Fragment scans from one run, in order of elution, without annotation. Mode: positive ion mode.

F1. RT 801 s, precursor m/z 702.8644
Vs [50-100%]: 90.977; 158.964; 226.952. S [15-50%]: 129.988; 371.162. M [4-15%]: 80.949; 265.962; 362.929. W [0-4%]: 107.868; 217.177.

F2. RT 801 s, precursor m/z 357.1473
Vs [50-100%]: 357.147. S [15-50%]: 218.971. M [4-15%]: 57.931; 66.041; 80.026; 88.937; 130.849; 290.187; 291.253.

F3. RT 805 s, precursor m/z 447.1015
Vs [50-100%]: 311.126. S [15-50%]: 142.939. M [4-15%]: 90.977; 352.153. W [0-4%]: 50.977; 74.097; 75.062; 106.951; 143.875; 219.910; 219.933; 278.330.

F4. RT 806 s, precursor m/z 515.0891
Vs [50-100%]: 311.126. S [15-50%]: 142.939. M [4-15%]: 90.977; 217.275; 314.389; 352.152; 379.113. W [0-4%]: 54.936; 156.848; 158.964; 303.308.

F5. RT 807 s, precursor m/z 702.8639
Vs [50-100%]: 90.977; 158.964; 226.952. M [4-15%]: 74.097; 80.949; 88.966; 129.988; 264.882; 265.964; 362.926; 371.163; 515.363; 623.250. W [0-4%]: 100.870.

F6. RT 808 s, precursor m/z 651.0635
Vs [50-100%]: 311.126. S [15-50%]: 90.977; 142.939; 379.114. M [4-15%]: 158.965; 226.951; 253.126; 352.152; 361.861; 447.099.

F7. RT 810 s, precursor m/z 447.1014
Vs [50-100%]: 311.127. S [15-50%]: 142.939. M [4-15%]: 90.977; 217.132. W [0-4%]: 78.009; 100.066; 106.951; 303.323; 310.960; 352.155.

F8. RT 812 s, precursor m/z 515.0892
Vs [50-100%]: 311.127. S [15-50%]: 142.939. M [4-15%]: 59.028; 90.977; 158.965; 352.154; 375.255; 379.114. W [0-4%]: 128.849.

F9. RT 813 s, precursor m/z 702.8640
Vs [50-100%]: 90.977; 158.964; 226.951. S [15-50%]: 129.988; 371.162. M [4-15%]: 80.948; 108.010; 265.962; 303.325; 362.927.

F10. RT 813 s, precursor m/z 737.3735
Vs [50-100%]: 74.097; 737.373. S [15-50%]: 617.426. M [4-15%]: 75.100; 81.928; 139.937; 218.894; 218.919; 303.339; 349.886; 470.756; 552.322. W [0-4%]: 57.071; 153.072.

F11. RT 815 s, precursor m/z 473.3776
Vs [50-100%]: 74.097. S [15-50%]: 303.323. M [4-15%]: 54.978; 57.071; 97.121; 173.841; 209.889; 329.952; 330.980; 333.005.

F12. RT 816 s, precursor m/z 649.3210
Vs [50-100%]: 649.323. S [15-50%]: 529.372. M [4-15%]: 142.938; 303.311; 303.348. W [0-4%]: 204.809.

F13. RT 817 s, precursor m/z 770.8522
Vs [50-100%]: 90.977; 158.964; 226.952. S [15-50%]: 129.988; 219.227; 371.163. M [4-15%]: 74.097; 105.941; 159.891; 303.331; 342.778; 362.926; 470.881; 522.254.

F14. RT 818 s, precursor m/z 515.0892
Vs [50-100%]: 311.127. S [15-50%]: 142.938. M [4-15%]: 88.024; 90.977; 109.874; 151.171; 174.940; 332.736; 379.113.

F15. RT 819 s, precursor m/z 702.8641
Vs [50-100%]: 90.977; 158.964; 226.952. S [15-50%]: 371.165. M [4-15%]: 129.988; 142.157; 265.963; 303.322. W [0-4%]: 85.876; 177.069; 587.089.

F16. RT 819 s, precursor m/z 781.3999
Vs [50-100%]: 781.401. S [15-50%]: 661.452. M [4-15%]: 102.117; 129.987; 265.961; 661.563.

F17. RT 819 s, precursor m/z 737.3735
Vs [50-100%]: 737.373. S [15-50%]: 74.097; 617.422. M [4-15%]: 81.928. W [0-4%]: 57.071; 60.034; 303.312; 573.393.

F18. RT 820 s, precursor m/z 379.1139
Vs [50-100%]: 142.939; 311.127. M [4-15%]: 90.977; 311.085; 352.153. W [0-4%]: 92.068; 184.890; 303.330; 339.815.

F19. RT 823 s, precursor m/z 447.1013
Vs [50-100%]: 311.127. S [15-50%]: 142.939. M [4-15%]: 90.977; 106.950; 174.938; 303.313.

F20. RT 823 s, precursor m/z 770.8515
Vs [50-100%]: 90.977; 226.952. S [15-50%]: 129.988; 158.964; 371.163. M [4-15%]: 68.033; 80.948; 216.868; 265.963; 294.938; 362.925. W [0-4%]: 62.913.

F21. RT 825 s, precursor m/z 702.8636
Vs [50-100%]: 90.977; 158.964; 226.952. S [15-50%]: 129.988; 371.162. M [4-15%]: 80.948; 89.060; 303.324; 362.927. W [0-4%]: 74.097; 142.939; 187.997; 394.025; 549.863.

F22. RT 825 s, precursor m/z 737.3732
Vs [50-100%]: 737.373. S [15-50%]: 617.424. M [4-15%]: 74.097; 303.312. W [0-4%]: 59.054; 81.929; 81.933; 234.844; 303.352; 329.117; 467.651; 615.170.

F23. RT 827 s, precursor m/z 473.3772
Vs [50-100%]: 74.097. M [4-15%]: 57.071; 80.948; 221.951.

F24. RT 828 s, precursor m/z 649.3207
Vs [50-100%]: 649.324. S [15-50%]: 529.370. M [4-15%]: 55.919; 122.975; 142.938; 226.122; 241.139; 356.168. W [0-4%]: 120.078.

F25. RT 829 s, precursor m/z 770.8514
Vs [50-100%]: 90.977; 158.965; 226.952. S [15-50%]: 129.987. M [4-15%]: 74.097; 132.954; 152.055; 303.346; 362.929; 371.160; 439.894; 600.492.

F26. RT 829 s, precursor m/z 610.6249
Vs [50-100%]: 282.280. S [15-50%]: 74.097; 281.295; 299.305. M [4-15%]: 89.891; 303.335; 537.533. W [0-4%]: 141.146; 186.840; 202.940.

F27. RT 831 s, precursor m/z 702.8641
Vs [50-100%]: 90.977; 158.964; 226.952. S [15-50%]: 371.163. M [4-15%]: 129.988; 222.065; 226.926; 355.154; 362.930; 498.163. W [0-4%]: 57.899; 265.962; 564.245; 654.005.

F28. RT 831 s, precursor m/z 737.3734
Vs [50-100%]: 737.374. S [15-50%]: 617.424. M [4-15%]: 74.097; 81.928; 455.364; 456.365; 457.379; 458.380. W [0-4%]: 81.958; 239.148; 432.785; 438.473; 689.699.

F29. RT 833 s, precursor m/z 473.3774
Vs [50-100%]: 74.097; 216.960. S [15-50%]: 303.330. M [4-15%]: 57.071; 178.151.

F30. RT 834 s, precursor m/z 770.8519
Vs [50-100%]: 90.977; 158.964; 226.951. S [15-50%]: 216.894. M [4-15%]: 80.948; 110.089; 129.988; 275.801; 294.941; 303.309; 303.342; 355.148; 362.926; 371.162.

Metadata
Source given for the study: environmental samples
Mass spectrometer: Q Exactive HF
Preparation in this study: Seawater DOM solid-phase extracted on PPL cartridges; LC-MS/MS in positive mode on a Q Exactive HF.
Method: LC-MS/MS positive mode, Q Exactive HF
Material: seawater dissolved organic matter
Extract: PPL solid-phase extraction
Setting: incubation experiment E3
Title: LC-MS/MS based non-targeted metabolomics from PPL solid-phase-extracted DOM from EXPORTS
